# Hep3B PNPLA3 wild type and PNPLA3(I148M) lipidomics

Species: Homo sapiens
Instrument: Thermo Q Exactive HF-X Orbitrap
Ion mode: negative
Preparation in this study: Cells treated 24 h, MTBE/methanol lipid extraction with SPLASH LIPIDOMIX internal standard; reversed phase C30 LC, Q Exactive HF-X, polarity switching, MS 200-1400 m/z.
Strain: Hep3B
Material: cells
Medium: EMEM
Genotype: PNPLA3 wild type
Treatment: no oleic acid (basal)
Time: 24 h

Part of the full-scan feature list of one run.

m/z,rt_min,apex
1536.0271,9.60,5.0e4
778.5413,9.60,5.0e4
721.5509,9.61,3.8e5
869.5186,9.61,1.5e5
706.4669,9.61,1.2e5
806.9186,9.61,5.6e4
711.4443,9.61,5.1e4
734.5076,9.63,2.1e5
804.5316,9.63,1.6e5
874.4832,9.63,1.2e5
847.5465,9.63,7.8e4
964.4542,9.63,6.1e4
242.9943,9.63,5.7e4
711.5170,9.63,5.5e4
232.9863,9.63,4.7e4
715.5117,9.64,1.5e5
775.6166,9.64,7.2e4
495.4783,9.64,4.6e4
748.6170,9.64,4.5e4
295.2277,9.64,4.5e4
783.5866,9.64,4.4e4
812.5442,9.66,8.2e4
798.5979,9.66,5.3e4
774.9216,9.66,5.0e4
1563.0441,9.67,6.0e4
830.5941,9.67,5.8e4
972.4753,9.67,5.7e4
827.5539,9.68,2.2e5
892.5316,9.68,2.2e5
951.2345,9.68,1.8e5
910.5034,9.68,1.0e5
483.4416,9.68,8.3e4
223.0280,9.68,5.9e4
842.5166,9.70,4.1e5
854.4958,9.70,1.5e5
770.5368,9.70,5.0e4
804.5742,9.70,4.6e4
893.5353,9.73,8.4e4
1587.0461,9.74,1.4e5
993.4932,9.76,2.4e5
681.6153,9.76,1.0e5
1084.6640,9.77,2.9e5
1716.0422,9.77,2.4e5
987.4753,9.77,2.2e5
1595.0174,9.77,1.9e5
573.4157,9.77,1.4e5
857.0478,9.77,1.3e5
860.5895,9.77,1.2e5
737.4565,9.77,1.0e5
214.3796,9.77,9.8e4
574.4193,9.77,9.2e4
839.6175,9.77,8.9e4
718.5749,9.77,7.0e4
214.6307,9.77,5.9e4
747.6171,9.79,3.5e5
805.4832,9.79,2.5e5
299.9189,9.79,2.3e5
1742.0591,9.79,2.1e5
1225.7422,9.79,1.1e5
765.5757,9.79,1.0e5
474.2856,9.79,7.3e4
743.6341,9.79,7.1e4
794.5566,9.80,9.7e4
732.5211,9.80,8.1e4
482.3354,9.80,6.8e4
674.5319,9.82,2.1e5
1621.0303,9.82,1.5e5
891.2352,9.82,1.2e5
883.0683,9.82,9.0e4
220.8834,9.82,8.0e4
1019.5088,9.83,2.4e5
859.5852,9.83,2.4e5
1013.4921,9.83,1.6e5
727.5998,9.83,1.4e5
884.4359,9.83,1.4e5
1573.0846,9.83,1.3e5
875.9340,9.83,1.2e5
816.4996,9.83,1.1e5
737.5771,9.83,8.9e4
744.5972,9.83,8.0e4
212.9104,9.83,7.1e4
892.2550,9.83,6.5e4
900.5762,9.85,3.5e5
1613.0620,9.85,1.3e5
210.8837,9.85,7.4e4
1768.0744,9.86,2.2e5
967.4951,9.86,8.9e4
329.2336,9.86,7.1e4
870.5866,9.86,4.6e4
884.0248,9.88,1.2e5
1014.4951,9.88,1.1e5
910.5050,9.88,7.4e4
248.9526,9.88,6.7e4
1087.4947,9.89,1.0e5
219.8782,9.89,7.2e4
718.5755,9.89,4.5e4
869.5315,9.91,1.4e5
861.5924,9.91,5.2e4
707.4666,9.92,8.9e4
922.6108,9.94,1.3e5
484.9998,9.94,8.9e4
830.5957,9.94,5.9e4
409.3112,9.94,5.2e4
297.2435,9.94,5.0e4
850.4884,9.95,1.4e5
940.4561,9.95,1.1e5
816.4358,9.95,8.2e4
890.4400,9.95,7.6e4
831.6478,9.95,7.3e4
741.5261,9.95,5.6e4
901.5056,9.95,5.1e4
1567.0036,9.95,5.1e4
719.5268,9.95,4.8e4
754.4641,9.97,2.7e5
868.5322,9.97,1.9e5
787.5110,9.97,1.6e5
872.4669,9.97,1.5e5
800.4741,9.97,1.2e5
715.6123,9.97,8.2e4
822.4526,9.97,8.1e4
934.4384,9.97,7.2e4
329.0327,9.97,6.0e4
718.4822,9.98,1.7e5
866.4495,9.98,1.1e5
787.4746,9.98,9.1e4
664.4774,9.98,7.1e4
720.5263,9.98,6.0e4
232.9311,10.00,4.3e4
763.5621,10.01,2.3e5
761.4953,10.01,7.7e4
830.4956,10.03,1.7e5
780.4803,10.03,1.4e5
740.5245,10.03,1.2e5
838.5530,10.03,9.8e4
300.0963,10.03,6.9e4
645.4502,10.03,6.1e4
203.0597,10.03,5.6e4
898.4817,10.03,4.4e4
224.8800,10.03,4.3e4
676.4930,10.04,1.2e5
280.9828,10.04,5.3e4
236.9296,10.04,5.2e4
862.5605,10.06,3.1e5
876.5707,10.06,1.1e5
529.3898,10.06,1.1e5
242.1759,10.06,5.6e4
227.0921,10.06,5.5e4
809.5618,10.06,5.5e4
211.0971,10.06,5.4e4
730.5482,10.07,2.7e5
785.5367,10.07,2.2e5
876.5011,10.07,8.0e4
1512.0256,10.09,8.0e4
551.4793,10.09,5.1e4
817.6916,10.10,1.9e5
814.5168,10.10,1.2e5
1588.0546,10.10,1.2e5
818.6783,10.10,1.0e5
1022.4903,10.10,1.0e5
1562.0409,10.10,1.0e5
1581.0942,10.10,8.7e4
206.3921,10.10,6.2e4
960.5195,10.12,3.3e5
954.5031,10.12,2.5e5
824.1066,10.12,2.2e5
759.5652,10.12,1.9e5
824.9596,10.12,1.9e5
1672.0777,10.12,1.4e5
206.1417,10.12,1.3e5
908.5067,10.12,8.9e4
219.8782,10.12,7.2e4
845.5195,10.13,2.3e5
1630.1038,10.13,1.6e5
825.0031,10.13,1.5e5
926.5910,10.13,1.4e5
1028.5083,10.13,1.1e5
938.5251,10.13,9.5e4
1538.0432,10.13,7.9e4
1528.0575,10.13,7.5e4
824.9781,10.15,2.1e5
206.1357,10.15,1.7e5
919.5507,10.15,1.5e5
824.4001,10.15,8.9e4
1554.0706,10.15,7.7e4
206.3871,10.15,7.1e4
1022.6616,10.16,2.7e5
1580.0897,10.16,7.9e4
1136.6556,10.18,1.6e5
1848.2109,10.18,1.3e5
830.5196,10.18,1.1e5
725.4976,10.18,4.5e4
918.5486,10.19,2.5e5
871.5340,10.21,3.0e5
241.9958,10.22,7.0e4
1473.9904,10.26,4.0e5
1516.0372,10.26,3.7e5
1542.0580,10.26,2.4e5
1496.9807,10.26,9.3e4
581.1381,10.26,5.9e4
214.4403,10.28,2.6e5
730.7024,10.28,2.3e5
872.4674,10.28,2.3e5
866.4496,10.28,2.2e5
736.8609,10.28,2.2e5
872.5370,10.28,1.2e5
743.3673,10.28,1.0e5
297.1622,10.28,7.9e4
838.5414,10.28,7.1e4
1500.0053,10.30,3.0e5
742.3502,10.30,2.0e5
786.5353,10.30,1.8e5
708.5183,10.30,1.1e5
815.5076,10.31,2.7e5
1492.0402,10.31,1.1e5
483.4417,10.31,1.0e5
681.6146,10.31,8.4e4
785.5173,10.32,3.1e5
898.4832,10.32,2.1e5
766.5214,10.32,2.0e5
1568.0695,10.32,1.2e5
313.2384,10.32,8.0e4
227.0920,10.32,7.1e4
1480.0395,10.34,9.5e4
294.1792,10.34,8.6e4
1511.0301,10.35,1.7e5
741.5248,10.35,1.0e5
1545.0669,10.35,7.6e4
1537.0477,10.37,2.8e5
762.9015,10.37,1.3e5
1526.0225,10.38,2.9e5
892.4658,10.38,2.4e5
869.5354,10.38,1.2e5
756.4074,10.38,1.0e5
407.1690,10.38,8.7e4
221.1542,10.38,7.8e4
768.6829,10.40,1.1e5
816.5102,10.40,1.1e5
876.4932,10.40,1.0e5
735.5813,10.41,2.0e5
816.6553,10.41,1.6e5
770.5748,10.41,1.4e5
773.4043,10.41,9.5e4
232.9312,10.41,6.1e4
508.4732,10.43,1.9e5
846.5300,10.43,1.4e5
212.9102,10.43,7.5e4
293.1758,10.44,4.0e5
740.5168,10.44,2.7e5
732.6252,10.44,2.7e5
1458.1491,10.44,2.7e5
714.5528,10.44,1.4e5
239.0922,10.44,6.0e4
849.5633,10.46,3.6e5
815.6519,10.46,2.4e5
727.6005,10.46,2.3e5
951.5215,10.46,2.0e5
1548.0737,10.46,1.9e5
953.5360,10.46,1.5e5
823.6241,10.46,1.3e5
1095.6876,10.46,1.2e5
571.4695,10.46,1.2e5
544.4503,10.46,9.3e4
280.9829,10.46,5.7e4
773.9329,10.47,1.7e5
743.5944,10.47,1.6e5
299.9188,10.47,1.5e5
222.8778,10.47,1.2e5
829.5481,10.47,1.0e5
236.1051,10.47,9.7e4
1553.0779,10.47,9.5e4
297.1621,10.47,8.9e4
474.2860,10.47,7.7e4
1530.0825,10.47,7.5e4
228.9053,10.47,6.7e4
909.5073,10.48,2.7e5
859.5855,10.48,1.9e5
903.4913,10.48,1.8e5
773.1341,10.48,1.6e5
699.6172,10.48,1.4e5
249.9635,10.48,1.3e5
971.4792,10.48,9.4e4
220.8772,10.48,9.4e4
780.8586,10.48,7.1e4
768.2911,10.48,6.9e4
226.9781,10.50,1.8e5
1094.6846,10.50,1.7e5
795.5887,10.50,1.6e5
779.8415,10.50,1.5e5
796.5139,10.50,1.3e5
911.5573,10.50,1.2e5
241.9959,10.50,7.7e4
795.6803,10.50,6.1e4
767.3024,10.51,1.4e5
794.5561,10.53,2.4e5
727.6461,10.53,2.0e5
816.6073,10.53,1.2e5
878.5805,10.54,6.6e4
818.4969,10.57,1.0e5
707.4879,10.59,1.3e5
1503.1109,10.59,1.2e5
862.5477,10.59,1.1e5
210.8834,10.59,5.0e4
741.6466,10.60,3.3e5
1487.0795,10.60,1.9e5
214.1345,10.60,1.6e5
738.5423,10.60,1.2e5
302.8316,10.60,1.0e5
807.4997,10.60,8.5e4
1518.1189,10.62,3.3e5
214.4362,10.62,2.6e5
747.1700,10.62,2.1e5
688.4961,10.62,1.3e5
831.5288,10.62,1.2e5
747.9449,10.63,4.0e5
748.4896,10.63,3.0e5
1511.0875,10.63,1.7e5
754.5759,10.63,1.3e5
1520.1236,10.63,1.1e5
742.6346,10.65,1.6e5
833.6021,10.65,1.2e5
945.5110,10.65,1.1e5
741.5831,10.65,1.1e5
1466.0868,10.65,9.8e4
748.6323,10.66,3.2e5
737.5367,10.66,2.1e5
878.5279,10.66,1.9e5
748.2014,10.66,1.8e5
687.5114,10.66,1.5e5
1586.1033,10.66,1.2e5
1519.1220,10.68,2.6e5
747.6899,10.68,2.0e5
800.6134,10.68,1.5e5
844.5954,10.68,9.4e4
534.4886,10.69,3.1e5
1621.1141,10.71,1.1e5
820.5703,10.72,1.7e5
481.3324,10.74,2.3e5
843.5934,10.74,1.1e5
792.5470,10.74,1.1e5
1656.1192,10.75,2.3e5
980.5182,10.75,9.1e4
210.8835,10.75,9.0e4
212.6454,10.75,8.3e4
212.6402,10.75,7.8e4
815.6513,10.77,1.9e5
474.2858,10.77,1.2e5
702.5880,10.77,7.4e4
771.5180,10.78,3.3e5
1453.0958,10.78,3.0e5
823.5489,10.78,2.4e5
686.4774,10.78,2.4e5
479.3514,10.78,2.2e5
811.5396,10.78,1.9e5
411.3845,10.78,1.6e5
977.7653,10.78,1.4e5
297.1623,10.78,1.3e5
798.5305,10.78,1.3e5
886.5064,10.78,1.2e5
761.6034,10.78,8.9e4
365.3424,10.80,3.5e5
557.2286,10.80,2.9e5
475.3600,10.80,2.9e5
722.6166,10.80,2.9e5
795.5197,10.80,2.8e5
483.4418,10.80,1.7e5
433.3300,10.80,1.6e5
439.4156,10.80,1.6e5
339.1998,10.80,1.4e5
873.5533,10.80,1.4e5
727.6010,10.80,1.3e5
914.5766,10.80,1.3e5
313.2384,10.80,1.2e5
242.1759,10.80,1.1e5
561.2276,10.81,4.1e5
473.2825,10.81,3.4e5
732.4975,10.81,3.3e5
562.2288,10.81,3.0e5
473.3445,10.81,2.6e5
740.5128,10.81,2.4e5
455.4108,10.81,2.3e5
531.3500,10.81,2.3e5
297.1528,10.81,2.2e5
559.2275,10.81,2.1e5
425.4000,10.81,1.8e5
724.4933,10.81,1.7e5
902.5911,10.81,1.7e5
806.5378,10.81,1.6e5
397.3686,10.81,1.6e5
206.9722,10.81,1.4e5
511.3265,10.81,1.4e5
481.4628,10.81,1.3e5
264.9343,10.81,1.2e5
249.9778,10.81,1.1e5
797.5287,10.82,3.2e5
781.6314,10.82,2.4e5
1488.1690,10.82,2.1e5
565.2301,10.82,2.1e5
453.4314,10.82,1.7e5
485.2729,10.82,1.7e5
467.4466,10.82,1.4e5
